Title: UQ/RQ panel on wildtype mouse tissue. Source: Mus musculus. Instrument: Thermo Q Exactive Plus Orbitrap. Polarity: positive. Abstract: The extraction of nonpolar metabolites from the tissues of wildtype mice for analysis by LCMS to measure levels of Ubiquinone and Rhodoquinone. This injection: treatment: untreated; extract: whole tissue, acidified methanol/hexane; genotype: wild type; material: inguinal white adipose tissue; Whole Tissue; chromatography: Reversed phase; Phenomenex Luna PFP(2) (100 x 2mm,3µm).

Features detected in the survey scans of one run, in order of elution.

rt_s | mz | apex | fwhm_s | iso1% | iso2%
526 | 848.6 | 1.2e4 | 5 | - | -
526 | 703.5 | 1.1e4 | 5 | - | -
526 | 857.7 | 4.4e4 | 2 | - | -
526 | 641.4 | 3.1e4 | 2 | - | -
526 | 610.6 | 2.7e4 | 4 | - | -
526 | 629.5 | 2.6e4 | 2 | - | -
526 | 859.7 | 2.4e4 | 4 | - | -
526 | 657.5 | 2.4e4 | 3 | - | -
526 | 601.5 | 2.3e4 | 1 | 40 | -
526 | 771.6 | 2.2e4 | 1 | 60 | -
526 | 743.5 | 1.5e4 | 3 | - | -
526 | 900.8 | 1.2e4 | 1 | - | -
526 | 687.5 | 1.2e4 | 1 | - | -
526 | 875.6 | 1.0e4 | 2 | - | -
526 | 943.7 | 4.0e4 | 2 | - | -
526 | 773.6 | 3.1e4 | 2 | - | -
526 | 959.7 | 2.3e4 | 2 | - | -
526 | 838.6 | 2.2e4 | 7 | - | -
526 | 843.7 | 2.2e4 | 1 | - | -
526 | 815.6 | 2.0e4 | 3 | - | -
526 | 971.7 | 1.9e4 | 4 | - | -
526 | 817.6 | 1.8e4 | 3 | 67 | -
526 | 962.7 | 1.6e4 | 3 | - | -
526 | 873.7 | 1.4e4 | 1 | - | -
526 | 646.8 | 1.4e4 | 3 | - | -
526 | 852.7 | 1.2e4 | 3 | - | -
526 | 698.8 | 1.2e4 | 6 | - | -
526 | 714.7 | 1.1e4 | 1 | - | -
526 | 662.7 | 1.0e4 | 3 | - | -
526 | 989.7 | 1.0e4 | 2 | - | -
527 | 798.6 | 1.4e4 | 10 | - | -
527 | 700.5 | 1.2e4 | 5 | - | -
527 | 668.6 | 3.0e4 | 1 | - | -
527 | 686.5 | 2.2e4 | 7 | - | -
527 | 771.6 | 1.7e4 | 2 | - | -
527 | 744.6 | 1.4e4 | 10 | - | -
527 | 699.5 | 1.1e4 | 2 | - | -
527 | 878.7 | 1.6e4 | 1 | - | -
527 | 934.9 | 1.6e4 | 8 | - | -
527 | 696.7 | 2.4e4 | 1 | 60 | -
527 | 638.6 | 2.0e4 | 3 | 57 | -
527 | 738.5 | 9.7e3 | 2 | - | -
527 | 730.6 | 1.5e4 | 1 | - | -
528 | 829.6 | 2.0e4 | 3 | - | -
528 | 873.7 | 1.2e4 | 2 | - | -
528 | 672.5 | 2.1e4 | 11 | - | -
528 | 878.7 | 1.4e4 | 1 | - | -
528 | 668.6 | 2.9e4 | 1 | - | -
528 | 857.7 | 3.9e4 | 1 | - | -
528 | 877.7 | 2.5e4 | 1 | - | -
528 | 843.7 | 2.1e4 | 2 | - | -
528 | 659.5 | 1.8e4 | 2 | - | -
528 | 829.6 | 1.7e4 | 1 | - | -
528 | 771.6 | 1.6e4 | 1 | - | -
528 | 850.7 | 8.8e3 | 1 | - | -
528 | 760.9 | 8.7e3 | 40 | - | -
528 | 943.7 | 3.1e4 | 3 | - | -
528 | 835.6 | 2.6e4 | 9 | - | -
528 | 888.7 | 2.3e4 | 9 | - | -
528 | 628.5 | 2.2e4 | 4 | - | -
528 | 601.5 | 2.0e4 | 2 | 43 | -
528 | 815.6 | 1.6e4 | 5 | - | -
528 | 743.5 | 1.5e4 | 3 | - | -
528 | 873.7 | 1.3e4 | 1 | - | -
528 | 834.6 | 1.0e4 | 3 | - | -
528 | 724.5 | 9.8e3 | 17 | - | -
529 | 646.8 | 1.3e4 | 2 | - | -
529 | 857.7 | 3.5e4 | 1 | - | -
529 | 757.6 | 2.5e4 | 2 | - | -
529 | 657.5 | 2.3e4 | 2 | - | -
529 | 829.6 | 1.6e4 | 1 | - | -
529 | 703.5 | 1.3e4 | 3 | - | -
529 | 692.5 | 1.2e4 | 2 | - | -
529 | 700.5 | 1.0e4 | 2 | - | -
529 | 696.7 | 2.4e4 | 2 | - | -
529 | 878.7 | 1.9e4 | 1 | - | -
529 | 656.5 | 1.6e4 | 1 | - | -
529 | 639.6 | 9.5e3 | 4 | - | -
529 | 718.5 | 8.8e3 | 4 | - | -
530 | 616.7 | 1.4e4 | 2 | - | -
530 | 656.5 | 1.4e4 | 1 | - | -
530 | 844.7 | 1.2e4 | 5 | - | -
530 | 602.5 | 1.1e4 | 2 | - | -
530 | 643.5 | 9.0e3 | 2 | - | -
530 | 739.5 | 8.8e3 | 3 | - | -
530 | 773.6 | 2.7e4 | 2 | - | -
530 | 629.5 | 2.7e4 | 3 | - | -
530 | 879.7 | 2.5e4 | 4 | - | -
530 | 989.7 | 9.8e3 | 2 | - | -
530 | 619.4 | 2.3e4 | 25 | - | -
530 | 731.5 | 2.2e4 | 14 | - | -
530 | 766.5 | 2.1e4 | 3 | - | -
530 | 771.6 | 1.9e4 | 2 | - | -
530 | 601.5 | 1.7e4 | 1 | - | -
530 | 829.6 | 1.6e4 | 1 | - | -
530 | 674.5 | 1.6e4 | 3 | - | -
530 | 661.5 | 1.3e4 | 3 | - | -
530 | 852.7 | 1.2e4 | 6 | - | -
530 | 857.7 | 3.9e4 | 2 | - | -
530 | 613.6 | 3.1e4 | 1 | - | -
530 | 610.6 | 3.0e4 | 1 | - | -
530 | 601.5 | 2.7e4 | 2 | - | -
530 | 843.7 | 2.7e4 | 1 | - | -
530 | 657.5 | 2.6e4 | 1 | - | -
530 | 877.7 | 2.5e4 | 4 | 84 | -
530 | 888.7 | 2.1e4 | 3 | - | -
530 | 770.6 | 1.6e4 | 3 | - | -
530 | 904.8 | 1.4e4 | 3 | - | -
530 | 700.5 | 1.2e4 | 1 | - | -
530 | 728.5 | 1.2e4 | 5 | - | -
530 | 979.7 | 1.0e4 | 3 | - | -
530 | 607.4 | 9.1e3 | 3 | - | -
530 | 720.5 | 8.7e3 | 3 | - | -
530 | 638.6 | 2.0e4 | 2 | - | -
530 | 943.7 | 2.9e4 | 1 | - | -
530 | 699.5 | 1.3e4 | 3 | - | -
530 | 696.7 | 2.3e4 | 2 | - | -
530 | 610.6 | 2.0e4 | 1 | 59 | -
530 | 605.5 | 1.4e4 | 1 | - | -
531 | 840.7 | 3.4e4 | 24 | - | -
531 | 646.8 | 1.5e4 | 5 | - | -
531 | 656.5 | 1.2e4 | 3 | - | -
531 | 703.5 | 1.1e4 | 2 | - | -
531 | 662.7 | 1.0e4 | 2 | - | -
531 | 657.5 | 2.4e4 | 2 | - | -
531 | 684.5 | 8.7e3 | 2 | - | -
531 | 641.4 | 2.6e4 | 1 | - | -
531 | 601.5 | 1.7e4 | 0 | - | -
531 | 834.6 | 9.5e3 | 5 | - | -
531 | 686.5 | 1.3e4 | 5 | - | -
531 | 743.5 | 1.1e4 | 1 | - | -
532 | 771.6 | 1.8e4 | 5 | - | -
532 | 829.6 | 1.7e4 | 2 | - | -
532 | 873.7 | 1.1e4 | 2 | - | -
532 | 668.6 | 3.4e4 | 5 | - | -
532 | 628.5 | 2.4e4 | 2 | - | -
532 | 638.6 | 2.0e4 | 2 | - | -
532 | 611.6 | 1.3e4 | 4 | - | -
532 | 696.6 | 2.4e4 | 1 | - | -
532 | 857.7 | 3.5e4 | 1 | - | -
532 | 657.5 | 1.8e4 | 1 | - | -
532 | 874.8 | 1.6e4 | 5 | - | -
532 | 743.5 | 1.5e4 | 1 | - | -
532 | 943.7 | 2.8e4 | 1 | - | -
532 | 843.7 | 2.2e4 | 1 | - | -
532 | 601.5 | 2.2e4 | 2 | - | -
532 | 888.7 | 2.0e4 | 3 | - | -
533 | 773.6 | 2.3e4 | 1 | - | -
533 | 873.7 | 1.5e4 | 1 | - | -
533 | 849.7 | 1.3e4 | 1 | 40 | -
533 | 686.4 | 2.8e4 | 18 | 30 | -
533 | 631.5 | 2.4e4 | 3 | - | -
533 | 699.5 | 1.4e4 | 2 | - | -
533 | 772.6 | 1.2e4 | 1 | - | -
533 | 730.6 | 1.7e4 | 7 | - | -
533 | 606.4 | 8.7e3 | 3 | - | -
533 | 878.7 | 1.4e4 | 1 | - | -
533 | 766.5 | 2.2e4 | 14 | - | -
533 | 900.8 | 1.8e4 | 7 | - | -
533 | 843.7 | 1.9e4 | 1 | - | -
533 | 829.6 | 1.7e4 | 1 | - | -
533 | 874.8 | 1.5e4 | 1 | - | -
534 | 629.5 | 2.5e4 | 2 | - | -
534 | 808.6 | 1.0e4 | 1 | - | -
534 | 943.7 | 3.5e4 | 1 | - | -
534 | 658.5 | 2.2e4 | 7 | - | -
534 | 818.6 | 1.3e4 | 5 | - | -
534 | 816.6 | 1.2e4 | 15 | - | -
534 | 668.6 | 3.3e4 | 1 | - | -
534 | 628.5 | 2.3e4 | 3 | - | -
534 | 638.6 | 1.9e4 | 1 | 49 | -
534 | 874.8 | 1.6e4 | 2 | 78 | -
534 | 684.4 | 1.0e4 | 4 | - | -
534 | 698.7 | 9.0e3 | 5 | - | -
534 | 773.6 | 3.2e4 | 1 | - | -
534 | 829.6 | 2.0e4 | 1 | - | -
534 | 693.5 | 1.7e4 | 21 | - | -
534 | 772.6 | 1.3e4 | 4 | - | -
534 | 798.6 | 1.1e4 | 2 | - | -
534 | 602.5 | 8.8e3 | 4 | - | -
534 | 879.7 | 2.6e4 | 10 | - | -
534 | 757.6 | 2.4e4 | 15 | - | -
534 | 888.7 | 2.4e4 | 5 | - | -
534 | 843.7 | 2.2e4 | 1 | 65 | -
534 | 675.5 | 2.0e4 | 10 | - | -
534 | 719.5 | 1.4e4 | 4 | - | -
534 | 824.6 | 1.3e4 | 4 | - | -
534 | 972.7 | 1.2e4 | 15 | - | -
534 | 860.7 | 1.2e4 | 5 | - | -
534 | 699.5 | 1.1e4 | 3 | - | -
534 | 806.6 | 8.8e3 | 2 | - | -
535 | 877.7 | 2.6e4 | 4 | 51 | -
535 | 610.6 | 2.5e4 | 2 | 42 | -
535 | 902.7 | 2.2e4 | 14 | - | -
535 | 817.6 | 1.8e4 | 6 | - | -
535 | 873.7 | 1.6e4 | 2 | - | -
535 | 633.6 | 1.5e4 | 1 | - | -
535 | 773.6 | 2.9e4 | 3 | - | -
535 | 629.5 | 2.7e4 | 1 | - | -
535 | 781.6 | 1.9e4 | 5 | 59 | -
